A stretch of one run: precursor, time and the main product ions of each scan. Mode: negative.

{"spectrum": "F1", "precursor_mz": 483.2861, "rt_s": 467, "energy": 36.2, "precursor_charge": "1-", "msms": [[115.0743, 0.33], [129.0186, 0.11], [151.0194, 0.12], [198.9999, 0.24], [318.9799, 0.12], [321.0002, 0.13], [367.1590, 0.38], [369.1742, 0.20], [397.2775, 0.25], [399.2918, 0.16], [448.3055, 1.00], [449.2558, 0.22], [449.3098, 0.29], [464.9987, 0.13]]}

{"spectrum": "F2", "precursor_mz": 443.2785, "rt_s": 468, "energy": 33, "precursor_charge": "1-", "msms": [[108.9902, 0.27], [115.0361, 0.77], [123.0821, 0.34], [126.0294, 0.66], [127.0392, 0.48], [144.0415, 0.62], [262.9906, 0.30], [357.2478, 0.27], [358.2437, 0.28], [369.1782, 0.29], [369.2490, 0.38], [381.2806, 0.81], [382.2849, 0.40], [443.2807, 1.00]]}

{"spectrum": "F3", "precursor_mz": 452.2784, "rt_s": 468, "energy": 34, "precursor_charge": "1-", "msms": [[152.9955, 0.02], [168.0416, 0.03], [224.0708, 0.06], [227.2012, 1.00], [228.2052, 0.14], [229.2070, 0.03], [247.0226, 0.02], [304.9904, 0.02], [352.9788, 0.02], [394.9275, 0.02], [395.1909, 0.10], [396.1831, 0.02], [397.2032, 0.06], [414.9819, 0.02]]}

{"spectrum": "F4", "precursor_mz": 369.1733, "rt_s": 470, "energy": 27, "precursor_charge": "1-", "msms": [[138.9992, 0.02], [154.9922, 0.01], [166.9920, 0.03], [168.9674, 0.01], [232.9465, 0.02], [253.2199, 0.04], [258.9805, 0.02], [266.9888, 0.04], [297.1000, 0.01], [304.9838, 0.03], [328.9763, 0.03], [351.9786, 0.02], [352.9907, 0.02], [369.1724, 1.00]]}

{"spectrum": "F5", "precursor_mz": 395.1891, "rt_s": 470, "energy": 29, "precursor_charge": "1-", "msms": [[129.0165, 0.07], [166.0831, 0.03], [168.9900, 0.04], [224.1357, 0.03], [270.9959, 0.04], [319.0168, 0.04], [334.9710, 0.03], [336.9752, 0.03], [338.9596, 0.04], [356.9761, 0.04], [357.9832, 0.03], [368.2477, 0.04], [378.9797, 0.07], [395.1895, 1.00]]}

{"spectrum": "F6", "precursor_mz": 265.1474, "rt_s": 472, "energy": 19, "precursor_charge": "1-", "msms": [[111.0056, 0.06], [112.9815, 0.06], [121.0313, 0.06], [124.0128, 0.07], [143.9778, 0.05], [178.9882, 0.15], [216.9775, 0.04], [216.9894, 0.04], [221.0212, 0.05], [244.9762, 0.06], [246.9798, 0.09], [246.9986, 0.05], [248.9661, 0.05], [265.1466, 1.00]]}

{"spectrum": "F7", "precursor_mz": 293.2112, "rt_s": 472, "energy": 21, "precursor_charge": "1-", "msms": [[127.0156, 0.57], [140.9933, 0.55], [178.9894, 0.48], [195.1384, 0.84], [222.9999, 0.54], [230.9809, 0.54], [237.0573, 0.58], [249.2278, 0.44], [254.9847, 0.67], [256.9844, 0.58], [266.9759, 1.00], [272.9866, 0.52], [276.9846, 0.68], [277.2101, 0.58]]}

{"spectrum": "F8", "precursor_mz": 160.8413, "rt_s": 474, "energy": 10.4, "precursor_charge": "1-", "msms": [[120.0192, 0.42], [127.8565, 0.27], [148.0419, 0.46], [160.8427, 1.00]]}

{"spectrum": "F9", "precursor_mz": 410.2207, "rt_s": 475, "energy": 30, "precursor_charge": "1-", "msms": [[222.9956, 0.45], [231.1646, 0.34], [246.9967, 0.33], [261.1875, 0.34], [284.9937, 0.35], [302.9867, 0.45], [304.9831, 0.33], [305.0005, 0.30], [311.0266, 0.37], [351.1500, 0.37], [352.9821, 1.00], [364.9749, 0.29], [373.0092, 0.28], [374.2388, 0.43]]}

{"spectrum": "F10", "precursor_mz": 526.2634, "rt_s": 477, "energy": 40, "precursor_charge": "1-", "msms": [[152.9942, 0.03], [224.0678, 0.03], [251.1996, 0.12], [253.2157, 0.36], [254.2198, 0.05], [266.9833, 0.03], [316.9818, 0.03], [340.9863, 0.03], [364.9839, 0.03], [386.2982, 0.03], [404.3149, 0.05], [448.3060, 1.00], [449.2220, 0.03], [449.3086, 0.31]]}

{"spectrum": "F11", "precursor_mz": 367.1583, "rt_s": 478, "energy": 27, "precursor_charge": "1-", "msms": [[138.9952, 0.03], [153.0331, 0.03], [166.0831, 0.03], [183.0025, 0.03], [188.0966, 0.04], [217.9796, 0.03], [227.0113, 0.03], [264.9879, 0.04], [270.9620, 0.06], [278.9818, 0.03], [306.9252, 0.03], [306.9790, 0.03], [327.0082, 0.03], [367.1572, 1.00]]}

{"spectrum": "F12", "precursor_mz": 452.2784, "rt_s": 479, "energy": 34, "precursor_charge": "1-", "msms": [[168.0420, 0.07], [224.0650, 0.07], [227.2009, 1.00], [228.1789, 0.04], [228.2023, 0.11], [242.0801, 0.03]]}

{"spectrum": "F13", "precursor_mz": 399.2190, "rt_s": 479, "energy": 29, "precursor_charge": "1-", "msms": [[168.1854, 0.03], [182.1668, 0.03], [185.1119, 0.04], [191.0305, 0.03], [246.9935, 0.03], [309.9181, 0.04], [310.9509, 0.03], [312.9851, 0.03], [339.0063, 0.04], [340.9806, 0.05], [341.0014, 0.03], [352.9849, 0.03], [368.9835, 0.03], [399.2188, 1.00]]}

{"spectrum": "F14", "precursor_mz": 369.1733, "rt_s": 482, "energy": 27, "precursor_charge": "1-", "msms": [[141.1148, 0.02], [156.9853, 0.02], [202.9886, 0.01], [221.9769, 0.01], [262.9923, 0.02], [272.9959, 0.02], [289.0097, 0.01], [303.9859, 0.01], [304.9514, 0.01], [309.9912, 0.02], [328.9800, 0.02], [334.2021, 0.01], [348.9946, 0.01], [369.1729, 1.00]]}

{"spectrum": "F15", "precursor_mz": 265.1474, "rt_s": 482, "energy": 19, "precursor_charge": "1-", "msms": [[116.9694, 0.05], [137.9995, 0.05], [162.9968, 0.02], [179.8320, 0.02], [202.9595, 0.05], [216.9728, 0.04], [217.9927, 0.06], [222.8960, 0.02], [226.0520, 0.01], [226.9818, 0.03], [246.9799, 0.02], [247.8452, 0.01], [248.9857, 0.04], [265.1469, 1.00]]}

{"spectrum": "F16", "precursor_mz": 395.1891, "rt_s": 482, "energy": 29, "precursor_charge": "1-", "msms": [[130.9658, 0.05], [144.9862, 0.06], [180.9732, 0.05], [210.9981, 0.07], [226.9911, 0.10], [290.9862, 0.09], [306.9748, 0.05], [314.9870, 0.05], [350.9884, 0.05], [358.9940, 0.07], [375.9786, 0.07], [377.0200, 0.06], [378.9733, 0.08], [395.1871, 1.00]]}

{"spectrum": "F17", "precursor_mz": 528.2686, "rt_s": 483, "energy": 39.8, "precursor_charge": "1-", "msms": [[152.9963, 0.03], [168.0428, 0.05], [224.0676, 0.08], [225.0699, 0.03], [253.2164, 1.00], [254.2203, 0.12], [346.9900, 0.03], [364.9147, 0.03], [364.9828, 0.03], [404.3084, 0.03], [448.2279, 0.04], [448.3068, 0.57], [449.3085, 0.17], [528.2629, 0.09]]}

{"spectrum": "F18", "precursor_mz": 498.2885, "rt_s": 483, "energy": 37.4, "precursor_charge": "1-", "msms": [[168.0421, 0.03], [224.0688, 0.07], [227.2007, 1.00], [242.0799, 0.02], [498.2878, 0.14]]}

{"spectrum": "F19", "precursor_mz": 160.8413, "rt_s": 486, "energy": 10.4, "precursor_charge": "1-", "msms": [[116.8997, 0.07], [118.9876, 0.12], [119.0142, 0.11], [140.9849, 0.06], [142.1201, 0.02], [160.8424, 1.00]]}

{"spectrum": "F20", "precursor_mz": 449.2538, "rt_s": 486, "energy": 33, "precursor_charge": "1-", "msms": [[113.0241, 0.03], [152.9942, 0.04], [168.0404, 0.03], [224.0682, 0.07], [227.2005, 1.00], [228.2051, 0.04], [253.2160, 0.03], [449.2516, 0.03]]}

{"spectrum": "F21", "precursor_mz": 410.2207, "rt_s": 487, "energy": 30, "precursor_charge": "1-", "msms": [[113.0959, 0.62], [123.0826, 0.79], [126.8818, 0.45], [154.9906, 1.00], [216.9886, 0.51], [220.9822, 0.49], [243.0783, 0.46], [251.0735, 0.47], [262.9931, 0.46], [291.0024, 0.62], [365.9767, 0.44], [366.9801, 0.47], [390.9749, 0.69], [392.9524, 0.45]]}

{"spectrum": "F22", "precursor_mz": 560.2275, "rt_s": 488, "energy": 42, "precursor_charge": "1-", "msms": [[175.0188, 0.47], [190.8911, 0.41], [227.1987, 1.00], [242.0803, 0.38], [277.2170, 0.59], [318.9846, 0.44], [318.9979, 0.46], [336.9905, 0.77], [338.9835, 0.63], [341.9218, 0.53], [347.9775, 0.50], [376.9867, 0.59], [378.9996, 0.50], [389.0228, 0.49]]}

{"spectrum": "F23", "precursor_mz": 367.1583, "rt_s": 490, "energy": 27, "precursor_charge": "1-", "msms": [[163.0012, 0.02], [181.0669, 0.04], [192.9844, 0.04], [222.9795, 0.03], [266.9872, 0.04], [285.1103, 0.05], [295.2228, 0.06], [304.9823, 0.02], [306.0049, 0.05], [323.2416, 0.04], [327.9850, 0.05], [328.9847, 0.06], [348.9884, 0.03], [367.1566, 1.00]]}

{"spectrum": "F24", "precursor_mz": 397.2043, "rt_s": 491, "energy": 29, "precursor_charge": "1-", "msms": [[120.9874, 0.04], [135.0822, 0.06], [193.1105, 0.04], [196.9964, 0.04], [202.0026, 0.05], [221.0987, 0.04], [272.9586, 0.05], [278.9645, 0.05], [290.9839, 0.04], [292.9692, 0.05], [312.9936, 0.05], [325.2124, 0.05], [358.9906, 0.05], [397.2036, 1.00]]}

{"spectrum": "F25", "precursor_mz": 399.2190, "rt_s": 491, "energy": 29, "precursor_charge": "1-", "msms": [[109.0626, 0.04], [111.0755, 0.03], [139.0735, 0.02], [171.0614, 0.03], [178.9889, 0.03], [209.9736, 0.03], [314.9623, 0.03], [315.9334, 0.04], [315.9883, 0.03], [340.9825, 0.05], [361.9603, 0.02], [365.2603, 0.03], [378.9842, 0.02], [399.2188, 1.00]]}

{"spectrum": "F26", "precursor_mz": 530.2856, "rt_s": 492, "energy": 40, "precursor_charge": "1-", "msms": [[168.0408, 0.04], [224.0698, 0.12], [253.2158, 1.00], [254.1787, 0.02], [254.2192, 0.25], [255.2251, 0.08], [256.2329, 0.04], [277.2162, 0.02], [279.2345, 0.05]]}

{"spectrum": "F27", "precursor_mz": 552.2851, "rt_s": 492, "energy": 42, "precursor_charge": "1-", "msms": [[134.9648, 0.02], [152.9938, 0.10], [168.0414, 0.06], [175.0193, 0.02], [224.0677, 0.13], [242.0769, 0.03], [277.2157, 0.73], [278.2186, 0.21], [279.2318, 1.00], [280.2361, 0.18], [340.9854, 0.02], [390.8990, 0.02], [390.9751, 0.02], [410.9859, 0.03]]}

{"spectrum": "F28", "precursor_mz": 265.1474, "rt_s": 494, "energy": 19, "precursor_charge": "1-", "msms": [[178.9612, 0.02], [193.0425, 0.03], [198.9855, 0.06], [222.8962, 0.03], [224.9841, 0.02], [225.0011, 0.02], [245.0029, 0.02], [247.0019, 0.03], [265.1471, 1.00]]}

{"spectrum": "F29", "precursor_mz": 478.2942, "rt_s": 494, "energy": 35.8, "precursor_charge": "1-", "msms": [[152.9975, 0.03], [168.0405, 0.07], [224.0693, 0.08], [225.0743, 0.02], [235.0987, 0.02], [253.1736, 0.08], [253.2156, 1.00], [254.2202, 0.27], [255.2187, 0.02], [262.9940, 0.02], [279.2320, 0.04], [304.9942, 0.02], [443.2802, 0.03], [460.9992, 0.03]]}

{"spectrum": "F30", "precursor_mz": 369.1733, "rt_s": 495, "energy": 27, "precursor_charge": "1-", "msms": [[110.9950, 0.02], [173.9878, 0.02], [192.9937, 0.02], [220.9869, 0.02], [225.0135, 0.03], [287.2012, 0.02], [290.9976, 0.03], [297.2546, 0.02], [302.9875, 0.03], [312.1707, 0.02], [327.2262, 0.03], [328.9568, 0.02], [350.9756, 0.02], [369.1730, 1.00]]}

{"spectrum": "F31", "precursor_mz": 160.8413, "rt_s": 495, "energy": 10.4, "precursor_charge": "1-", "msms": [[114.9993, 0.09], [118.0249, 0.06], [160.8385, 1.00]]}

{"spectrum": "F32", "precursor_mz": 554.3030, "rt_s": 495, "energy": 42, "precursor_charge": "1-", "msms": [[152.9792, 0.02], [152.9967, 0.05], [168.0419, 0.10], [224.0657, 0.07], [242.0781, 0.03], [277.2157, 0.10], [278.2199, 0.04], [279.2311, 1.00], [280.2345, 0.18], [281.2417, 0.03]]}

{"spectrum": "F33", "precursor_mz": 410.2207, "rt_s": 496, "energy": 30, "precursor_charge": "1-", "msms": [[159.0818, 0.60], [185.0001, 0.60], [205.0098, 0.67], [213.0112, 0.56], [220.9852, 0.68], [263.0139, 0.76], [293.9796, 0.57], [305.0428, 0.59], [322.9908, 0.58], [350.9881, 0.62], [352.9996, 0.75], [359.9757, 0.58], [375.2974, 0.67], [390.9930, 1.00]]}

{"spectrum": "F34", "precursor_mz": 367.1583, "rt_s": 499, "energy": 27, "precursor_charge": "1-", "msms": [[112.9844, 0.03], [130.9937, 0.02], [143.1031, 0.03], [214.9783, 0.02], [221.1582, 0.02], [244.9654, 0.02], [261.0141, 0.02], [263.1443, 0.02], [268.2655, 0.03], [271.0020, 0.03], [278.9410, 0.03], [280.9810, 0.03], [328.9820, 0.05], [367.1570, 1.00]]}

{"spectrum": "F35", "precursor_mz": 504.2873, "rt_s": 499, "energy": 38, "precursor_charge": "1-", "msms": [[110.9836, 0.02], [122.9793, 0.02], [152.9927, 0.05], [168.0430, 0.10], [168.1093, 0.03], [224.0677, 0.17], [225.0695, 0.03], [227.2007, 1.00], [228.2030, 0.16], [229.2034, 0.04], [242.0517, 0.02], [242.0787, 0.04], [279.2313, 0.98], [280.2351, 0.25]]}

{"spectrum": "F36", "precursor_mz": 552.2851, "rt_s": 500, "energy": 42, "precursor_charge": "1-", "msms": [[152.9944, 0.04], [168.0421, 0.04], [224.0684, 0.10], [277.2165, 0.15], [278.2201, 0.04], [279.2318, 1.00], [280.2350, 0.19]]}

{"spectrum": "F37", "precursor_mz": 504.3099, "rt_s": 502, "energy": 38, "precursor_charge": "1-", "msms": [[130.9832, 0.02], [152.9911, 0.08], [168.0310, 0.03], [168.0415, 0.04], [224.0679, 0.07], [225.0732, 0.04], [227.2010, 0.41], [228.2050, 0.13], [229.2024, 0.04], [279.2310, 1.00], [280.2351, 0.24], [281.2315, 0.02], [320.9851, 0.02], [353.9952, 0.02]]}

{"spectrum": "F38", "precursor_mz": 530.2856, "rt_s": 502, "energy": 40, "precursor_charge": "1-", "msms": [[168.0408, 0.07], [224.0650, 0.13], [242.0794, 0.07], [253.2154, 1.00], [254.2205, 0.29], [255.2317, 0.95], [256.2180, 0.08], [256.2362, 0.22], [279.2321, 0.06], [302.9426, 0.02]]}

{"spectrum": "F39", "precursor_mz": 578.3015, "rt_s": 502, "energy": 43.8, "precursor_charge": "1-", "msms": [[152.9943, 0.15], [168.0417, 0.09], [168.1181, 0.06], [191.1803, 0.08], [224.0689, 0.26], [225.1843, 0.06], [259.2408, 0.20], [270.9916, 0.06], [303.1863, 0.12], [303.2325, 1.00], [304.2338, 0.34], [326.9888, 0.06], [356.9948, 0.06], [478.2785, 0.07]]}

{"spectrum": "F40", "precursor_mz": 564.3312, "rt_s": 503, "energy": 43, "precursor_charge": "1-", "msms": [[152.9918, 0.04], [168.0407, 0.10], [224.0689, 0.16], [228.9883, 0.03], [240.9886, 0.03], [254.9851, 0.03], [279.2314, 1.00], [280.2358, 0.25], [308.9958, 0.04], [314.9814, 0.04], [340.9358, 0.03], [352.9830, 0.03], [358.9745, 0.04], [402.9767, 0.05]]}

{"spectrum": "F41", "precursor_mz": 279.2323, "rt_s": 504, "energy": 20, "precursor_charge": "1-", "msms": [[112.9992, 0.08], [117.0140, 0.10], [178.0356, 0.10], [180.9967, 0.08], [190.9933, 0.10], [216.9881, 0.16], [234.9817, 0.09], [240.9907, 0.09], [241.0057, 0.10], [260.9950, 0.14], [261.0302, 0.11], [261.0524, 0.08], [262.9971, 0.10], [279.2286, 1.00]]}

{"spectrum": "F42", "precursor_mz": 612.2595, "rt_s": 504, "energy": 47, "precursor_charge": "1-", "msms": [[111.0095, 0.39], [146.8653, 0.54], [200.9501, 0.36], [220.9835, 0.40], [266.9709, 0.37], [279.2332, 0.55], [285.9930, 0.45], [358.9990, 0.45], [364.9867, 1.00], [368.9788, 0.34], [370.9941, 0.40], [388.9795, 0.39], [390.9918, 0.33], [402.9823, 0.34]]}

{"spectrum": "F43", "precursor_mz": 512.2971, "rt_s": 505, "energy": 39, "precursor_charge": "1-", "msms": [[168.0415, 0.05], [224.0668, 0.12], [227.1999, 0.22], [228.2043, 0.06], [241.2163, 1.00]]}

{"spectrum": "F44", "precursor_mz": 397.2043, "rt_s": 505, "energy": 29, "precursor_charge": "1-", "msms": [[149.0941, 0.15], [250.9964, 0.08], [257.1743, 0.08], [289.0085, 0.10], [325.1838, 0.08], [325.2176, 0.44], [326.2195, 0.20], [327.2296, 0.12], [332.9821, 0.10], [338.9853, 0.08], [343.2249, 0.12], [352.0075, 0.09], [369.2830, 0.16], [397.2027, 1.00]]}

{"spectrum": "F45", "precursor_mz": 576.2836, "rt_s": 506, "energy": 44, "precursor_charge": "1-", "msms": [[152.9905, 0.07], [168.0424, 0.33], [205.1918, 0.06], [224.0664, 0.38], [225.0742, 0.06], [231.2081, 0.04], [242.0781, 0.17], [259.2421, 0.11], [285.2235, 0.04], [299.2577, 0.07], [301.2168, 0.11], [303.2315, 1.00], [304.2336, 0.25], [346.9882, 0.05]]}

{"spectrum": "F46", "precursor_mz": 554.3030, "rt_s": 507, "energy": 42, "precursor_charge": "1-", "msms": [[168.0425, 0.05], [224.0680, 0.06], [279.2332, 1.00], [280.2360, 0.20]]}

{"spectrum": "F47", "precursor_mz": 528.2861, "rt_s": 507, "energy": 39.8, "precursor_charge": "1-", "msms": [[152.9930, 0.03], [168.0413, 0.04], [224.0685, 0.10], [253.2160, 0.70], [254.2186, 0.14], [255.2321, 1.00], [256.2119, 0.03], [256.2352, 0.14], [303.2325, 0.02]]}

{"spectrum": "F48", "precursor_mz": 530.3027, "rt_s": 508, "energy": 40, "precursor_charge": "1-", "msms": [[168.0427, 0.03], [224.0670, 0.06], [253.2173, 0.12], [254.2200, 0.02], [255.2321, 1.00], [256.2362, 0.20]]}

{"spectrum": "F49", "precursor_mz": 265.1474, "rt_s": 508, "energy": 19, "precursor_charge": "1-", "msms": [[116.9944, 0.03], [122.0316, 0.03], [156.9254, 0.10], [160.8434, 0.04], [179.9816, 0.05], [204.9876, 0.04], [211.8523, 0.08], [218.9861, 0.06], [223.0274, 0.08], [227.9934, 0.03], [244.9975, 0.04], [248.0261, 0.03], [248.9720, 0.04], [265.1459, 1.00]]}

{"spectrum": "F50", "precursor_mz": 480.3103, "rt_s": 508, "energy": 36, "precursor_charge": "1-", "msms": [[168.0398, 0.03], [224.0649, 0.04], [242.0645, 0.03], [255.2316, 1.00], [256.1918, 0.02], [256.2347, 0.16], [257.2388, 0.03]]}

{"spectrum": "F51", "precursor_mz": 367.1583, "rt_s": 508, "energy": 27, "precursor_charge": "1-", "msms": [[101.0586, 0.04], [114.0210, 0.05], [152.9111, 0.05], [159.0435, 0.04], [179.0111, 0.04], [192.9708, 0.06], [216.9886, 0.03], [264.9841, 0.05], [281.0686, 0.06], [284.0527, 0.03], [290.9837, 0.05], [302.9850, 0.04], [340.9752, 0.04], [367.1574, 1.00]]}

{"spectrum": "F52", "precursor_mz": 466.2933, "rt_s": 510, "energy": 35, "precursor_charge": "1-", "msms": [[111.0095, 0.03], [152.9931, 0.06], [168.0387, 0.02], [174.0551, 0.03], [224.0671, 0.07], [241.2171, 1.00], [242.0706, 0.03], [242.1983, 0.06], [242.2209, 0.32], [243.1979, 0.04], [331.2247, 0.42], [332.2269, 0.10], [388.9925, 0.04], [431.3126, 0.05]]}

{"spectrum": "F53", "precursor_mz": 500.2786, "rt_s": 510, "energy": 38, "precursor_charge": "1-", "msms": [[140.0096, 0.03], [152.9922, 0.03], [168.0417, 0.07], [196.0356, 0.05], [224.0673, 0.14], [227.2001, 0.32], [228.2022, 0.04], [277.2105, 0.04], [279.2313, 1.00], [303.2322, 0.07], [304.2300, 0.03]]}

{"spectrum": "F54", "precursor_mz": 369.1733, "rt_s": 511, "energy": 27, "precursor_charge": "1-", "msms": [[154.9933, 0.03], [207.0074, 0.03], [220.9679, 0.03], [221.0957, 0.02], [236.9976, 0.03], [242.9529, 0.02], [250.0045, 0.05], [264.9882, 0.03], [266.9873, 0.03], [268.9829, 0.03], [279.9894, 0.03], [282.9799, 0.02], [309.0196, 0.02], [369.1719, 1.00]]}

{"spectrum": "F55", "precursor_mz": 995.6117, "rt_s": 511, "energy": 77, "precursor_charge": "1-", "msms": [[140.0103, 0.11], [152.9935, 0.03], [196.0355, 0.13], [214.0466, 0.03], [224.0700, 0.03], [227.1987, 0.12], [241.2169, 0.02], [253.2134, 0.03], [255.2317, 0.13], [256.2369, 0.06], [279.2318, 1.00], [280.2349, 0.25], [281.2429, 0.04], [303.2310, 0.04]]}

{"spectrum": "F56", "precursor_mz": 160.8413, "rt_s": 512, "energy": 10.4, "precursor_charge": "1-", "msms": [[117.1375, 0.22], [160.8414, 1.00]]}

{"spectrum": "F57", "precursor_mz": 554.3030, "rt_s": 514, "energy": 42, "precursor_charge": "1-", "msms": [[152.9951, 0.03], [168.0429, 0.03], [224.0694, 0.05], [242.0788, 0.04], [279.2323, 1.00], [280.2355, 0.22], [281.2385, 0.02]]}

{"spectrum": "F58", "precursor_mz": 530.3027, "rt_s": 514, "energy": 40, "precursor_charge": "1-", "msms": [[224.0676, 0.07], [255.2322, 1.00], [256.2348, 0.20]]}

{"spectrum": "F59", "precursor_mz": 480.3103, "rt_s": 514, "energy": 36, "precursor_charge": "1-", "msms": [[152.9942, 0.04], [168.0393, 0.04], [224.0665, 0.06], [255.1764, 0.03], [255.2329, 1.00], [256.2351, 0.23], [257.2351, 0.03]]}

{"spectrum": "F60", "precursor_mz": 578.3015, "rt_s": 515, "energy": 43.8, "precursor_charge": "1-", "msms": [[134.9842, 0.06], [152.9969, 0.14], [168.0366, 0.20], [205.1937, 0.10], [210.9936, 0.08], [224.0681, 0.40], [242.0771, 0.17], [259.2378, 0.19], [260.2485, 0.07], [303.2296, 1.00], [303.2878, 0.07], [304.2333, 0.45], [305.2456, 0.10], [326.9588, 0.10]]}

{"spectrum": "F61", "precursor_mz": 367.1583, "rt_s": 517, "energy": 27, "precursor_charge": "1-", "msms": [[142.9907, 0.08], [158.8999, 0.09], [163.0504, 0.04], [223.1664, 0.07], [282.9330, 0.04], [282.9817, 0.04], [290.9890, 0.08], [302.9887, 0.07], [311.1648, 0.06], [318.0099, 0.04], [322.9972, 0.04], [326.9767, 0.04], [348.9907, 0.09], [367.1575, 1.00]]}

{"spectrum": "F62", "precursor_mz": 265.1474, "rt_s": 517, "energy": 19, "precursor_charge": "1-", "msms": [[110.9781, 0.03], [116.9910, 0.03], [121.0284, 0.02], [139.0116, 0.05], [147.0059, 0.02], [150.9963, 0.04], [178.9883, 0.07], [201.0099, 0.02], [216.9863, 0.08], [218.9877, 0.02], [228.9896, 0.07], [245.9906, 0.02], [247.0023, 0.04], [265.1471, 1.00]]}

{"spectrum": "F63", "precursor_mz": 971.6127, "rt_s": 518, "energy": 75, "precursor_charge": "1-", "msms": [[140.0105, 0.07], [152.9927, 0.04], [196.0359, 0.19], [214.0484, 0.03], [255.1871, 0.03], [255.2324, 0.75], [256.2048, 0.02], [256.2368, 0.09], [279.2328, 1.00], [280.2344, 0.27], [281.2481, 0.27], [282.2462, 0.03]]}

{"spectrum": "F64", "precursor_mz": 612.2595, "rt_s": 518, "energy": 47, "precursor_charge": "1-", "msms": [[112.9846, 0.81], [118.9947, 0.59], [130.9944, 0.51], [152.9969, 0.57], [240.9595, 0.50], [255.2303, 0.55], [279.2372, 0.62], [328.9799, 0.68], [341.0023, 1.00], [352.9848, 0.81], [358.9795, 0.81], [390.9922, 0.70], [402.9806, 0.68], [464.9557, 0.50]]}

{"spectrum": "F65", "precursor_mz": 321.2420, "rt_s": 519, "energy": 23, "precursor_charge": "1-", "msms": [[120.9793, 0.95], [149.0977, 0.90], [152.9930, 0.57], [165.1600, 0.95], [184.0196, 0.50], [197.0104, 0.47], [210.0309, 0.57], [216.9851, 0.60], [236.9970, 0.44], [265.0906, 1.00], [282.9936, 0.68], [295.1321, 0.52], [302.9789, 0.49], [304.9823, 0.46]]}

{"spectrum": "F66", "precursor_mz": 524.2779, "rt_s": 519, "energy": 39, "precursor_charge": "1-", "msms": [[140.0119, 0.27], [152.9959, 0.16], [168.0419, 0.14], [196.0390, 0.12], [214.0511, 0.05], [224.0687, 0.21], [229.1945, 0.10], [241.2166, 0.45], [242.2198, 0.11], [253.2157, 1.00], [279.0000, 0.06], [303.2338, 0.12], [315.9893, 0.06], [386.9845, 0.05]]}

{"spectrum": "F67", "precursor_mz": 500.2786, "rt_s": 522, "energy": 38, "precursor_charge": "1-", "msms": [[140.0093, 0.03], [152.9954, 0.02], [168.0419, 0.04], [196.0370, 0.04], [214.0484, 0.02], [224.0680, 0.10], [227.2011, 0.07], [279.2330, 1.00], [303.2317, 0.06], [305.2476, 0.03]]}

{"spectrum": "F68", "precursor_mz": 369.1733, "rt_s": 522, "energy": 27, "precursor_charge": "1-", "msms": [[116.9909, 0.04], [122.0110, 0.02], [149.0219, 0.03], [156.8151, 0.03], [159.0040, 0.03], [216.9929, 0.02], [231.0054, 0.02], [273.0121, 0.03], [302.9844, 0.04], [313.1796, 0.02], [323.2661, 0.03], [348.9900, 0.03], [352.9810, 0.03], [369.1726, 1.00]]}

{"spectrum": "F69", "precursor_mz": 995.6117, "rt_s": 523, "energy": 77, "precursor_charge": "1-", "msms": [[140.0088, 0.10], [152.9972, 0.08], [196.0377, 0.36], [214.0476, 0.13], [227.2020, 0.20], [255.2322, 0.38], [256.2375, 0.09], [279.2320, 1.00], [280.2361, 0.19], [281.2471, 0.45], [282.2474, 0.07], [303.2310, 0.30], [304.2353, 0.16], [305.2469, 0.11]]}

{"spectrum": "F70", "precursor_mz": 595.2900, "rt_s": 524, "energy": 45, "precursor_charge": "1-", "msms": [[102.9565, 0.11], [152.9936, 0.69], [154.9978, 0.04], [223.0026, 0.06], [241.0096, 0.37], [242.0126, 0.04], [279.2311, 1.00], [280.2356, 0.38], [286.9901, 0.04], [315.0431, 0.07], [353.0003, 0.03], [364.9842, 0.08], [414.9790, 0.04], [449.9633, 0.04]]}

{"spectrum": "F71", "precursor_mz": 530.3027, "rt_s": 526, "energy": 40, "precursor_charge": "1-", "msms": [[152.9959, 0.02], [168.0426, 0.04], [224.0686, 0.06], [255.2334, 1.00], [255.3172, 0.03], [256.2366, 0.18]]}

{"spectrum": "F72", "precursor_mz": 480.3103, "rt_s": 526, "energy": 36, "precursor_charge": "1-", "msms": [[152.9975, 0.02], [168.0417, 0.04], [224.0692, 0.08], [242.0789, 0.03], [255.2336, 1.00], [256.2378, 0.19]]}

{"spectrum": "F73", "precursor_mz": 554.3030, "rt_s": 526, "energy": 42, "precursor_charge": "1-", "msms": [[152.9931, 0.03], [168.0416, 0.07], [224.0682, 0.13], [242.0789, 0.02], [279.2327, 1.00], [280.2351, 0.19], [281.2444, 0.10]]}

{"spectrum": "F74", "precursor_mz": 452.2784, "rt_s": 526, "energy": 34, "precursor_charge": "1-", "msms": [[122.0005, 0.03], [140.0112, 0.16], [152.9928, 0.02], [196.0369, 0.16], [227.2012, 0.05], [248.9807, 0.03], [255.1900, 0.08], [255.2329, 1.00], [256.2353, 0.33], [257.2385, 0.03], [347.0043, 0.03]]}

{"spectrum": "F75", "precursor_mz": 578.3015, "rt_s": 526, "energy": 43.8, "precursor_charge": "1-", "msms": [[116.0148, 0.06], [148.9843, 0.06], [152.9951, 0.12], [168.0418, 0.37], [224.0683, 0.80], [225.0621, 0.10], [242.0804, 0.25], [254.9851, 0.11], [259.2439, 0.08], [260.2432, 0.07], [303.2320, 1.00], [304.2344, 0.30], [305.2468, 0.78], [306.2534, 0.20]]}

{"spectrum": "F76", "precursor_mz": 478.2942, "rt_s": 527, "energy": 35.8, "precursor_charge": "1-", "msms": [[152.9951, 0.03], [168.0426, 0.04], [224.0685, 0.07], [255.2332, 1.00], [256.2362, 0.20], [281.2475, 0.04]]}

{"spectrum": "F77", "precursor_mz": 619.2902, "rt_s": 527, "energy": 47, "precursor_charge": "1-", "msms": [[108.9917, 0.04], [146.9859, 0.04], [152.9948, 1.00], [153.9987, 0.05], [154.9975, 0.08], [188.9955, 0.06], [241.0115, 0.67], [242.0148, 0.07], [303.2293, 0.31], [304.2320, 0.12], [314.9871, 0.04], [326.9856, 0.05], [388.9795, 0.05], [423.9803, 0.08]]}

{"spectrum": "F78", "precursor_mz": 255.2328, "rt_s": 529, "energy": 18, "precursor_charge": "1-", "msms": [[145.0955, 0.06], [192.9886, 0.02], [203.8227, 0.02], [203.9917, 0.03], [205.0021, 0.02], [213.0007, 0.04], [237.2233, 0.02], [238.9917, 0.02], [255.2329, 1.00]]}

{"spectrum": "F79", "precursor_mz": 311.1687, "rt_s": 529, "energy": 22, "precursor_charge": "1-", "msms": [[112.9812, 0.04], [119.0488, 0.06], [149.0950, 0.02], [170.0052, 0.06], [175.0034, 0.02], [183.0110, 0.53], [184.0149, 0.12], [185.0093, 0.03], [197.0272, 0.04], [206.9818, 0.02], [247.2050, 0.04], [250.2245, 0.02], [292.9838, 0.02], [311.1686, 1.00]]}

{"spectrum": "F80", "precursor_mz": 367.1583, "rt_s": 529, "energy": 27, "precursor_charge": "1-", "msms": [[104.0332, 0.10], [205.0088, 0.06], [210.9783, 0.06], [238.9802, 0.11], [254.9558, 0.08], [266.9830, 0.08], [306.9740, 0.07], [320.2556, 0.06], [322.2716, 0.06], [328.9865, 0.07], [329.0018, 0.08], [329.0412, 0.15], [336.9823, 0.12], [367.1600, 1.00]]}

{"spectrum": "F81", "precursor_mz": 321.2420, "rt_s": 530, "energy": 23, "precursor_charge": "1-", "msms": [[183.0118, 0.67], [197.0010, 0.33], [197.0262, 1.00], [198.0390, 0.50], [209.0946, 0.50], [210.0949, 0.47], [210.9985, 0.23], [211.0357, 0.37], [212.0549, 0.39], [264.9931, 0.30], [265.0507, 0.23], [282.9958, 0.35], [300.9301, 0.32], [309.1027, 0.22]]}

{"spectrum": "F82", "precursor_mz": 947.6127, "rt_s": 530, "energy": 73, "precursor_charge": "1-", "msms": [[140.0115, 0.07], [196.0385, 0.12], [255.2320, 1.00], [256.2366, 0.26]]}

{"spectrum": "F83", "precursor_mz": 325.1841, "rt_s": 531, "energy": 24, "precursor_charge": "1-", "msms": [[135.1146, 0.03], [136.9880, 0.03], [141.8958, 0.03], [183.0110, 0.09], [184.0163, 0.02], [190.9639, 0.03], [197.0276, 0.49], [198.0134, 0.04], [198.0337, 0.28], [199.0246, 0.07], [211.0413, 0.04], [242.9854, 0.04], [309.2474, 0.03], [325.1839, 1.00]]}

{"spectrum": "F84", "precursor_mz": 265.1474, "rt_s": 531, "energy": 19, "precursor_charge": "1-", "msms": [[121.9225, 0.15], [140.9973, 0.07], [143.0847, 0.07], [158.9868, 0.11], [178.1132, 0.09], [190.9883, 0.14], [197.9842, 0.10], [216.9867, 0.13], [217.9853, 0.19], [218.9924, 0.11], [226.9965, 0.21], [228.9882, 0.09], [244.9812, 0.12], [265.1458, 1.00]]}

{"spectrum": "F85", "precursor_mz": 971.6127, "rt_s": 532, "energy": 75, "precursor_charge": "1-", "msms": [[140.0115, 0.08], [152.9944, 0.05], [196.0367, 0.15], [255.2331, 0.31], [256.2360, 0.06], [279.2325, 0.36], [280.2357, 0.07], [281.2479, 1.00], [282.2518, 0.11], [847.8822, 0.03]]}

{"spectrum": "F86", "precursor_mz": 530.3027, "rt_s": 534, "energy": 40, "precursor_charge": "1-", "msms": [[152.9965, 0.02], [168.0425, 0.03], [224.0688, 0.08], [255.2330, 1.00], [256.2370, 0.20]]}

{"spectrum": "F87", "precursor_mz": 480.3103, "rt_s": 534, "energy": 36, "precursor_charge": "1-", "msms": [[152.9969, 0.02], [168.0427, 0.05], [224.0694, 0.09], [255.2328, 1.00], [255.3156, 0.02], [256.2370, 0.20], [257.2356, 0.02]]}

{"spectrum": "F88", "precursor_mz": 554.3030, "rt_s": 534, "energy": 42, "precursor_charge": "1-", "msms": [[152.9958, 0.02], [168.0424, 0.08], [224.0687, 0.07], [279.2328, 1.00], [280.2351, 0.18], [281.2482, 0.43], [282.2499, 0.10]]}

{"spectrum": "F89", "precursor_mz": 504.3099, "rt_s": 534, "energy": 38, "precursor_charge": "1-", "msms": [[100.0113, 0.02], [152.9931, 0.04], [168.0440, 0.12], [169.0422, 0.03], [224.0685, 0.10], [225.0694, 0.06], [242.0793, 0.02], [265.1813, 0.02], [279.2326, 1.00], [280.1808, 0.02], [280.2353, 0.17], [281.2480, 0.34], [282.2528, 0.06]]}

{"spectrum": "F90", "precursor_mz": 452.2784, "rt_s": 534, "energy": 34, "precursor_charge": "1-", "msms": [[127.0666, 0.03], [140.0111, 0.05], [152.9973, 0.04], [196.0358, 0.10], [214.0483, 0.05], [227.1993, 0.03], [255.2331, 1.00], [256.2367, 0.24]]}

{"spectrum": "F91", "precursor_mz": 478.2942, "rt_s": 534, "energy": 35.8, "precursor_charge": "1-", "msms": [[152.9952, 0.03], [168.0424, 0.04], [224.0687, 0.07], [255.2331, 1.00], [256.2362, 0.19], [281.2490, 0.05]]}

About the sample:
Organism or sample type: Homo sapiens
Instrument: Agilent 6550 QTOF
Method: RPLC negative mode
Clinical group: unexplained infertility
Material: follicular fluid
Run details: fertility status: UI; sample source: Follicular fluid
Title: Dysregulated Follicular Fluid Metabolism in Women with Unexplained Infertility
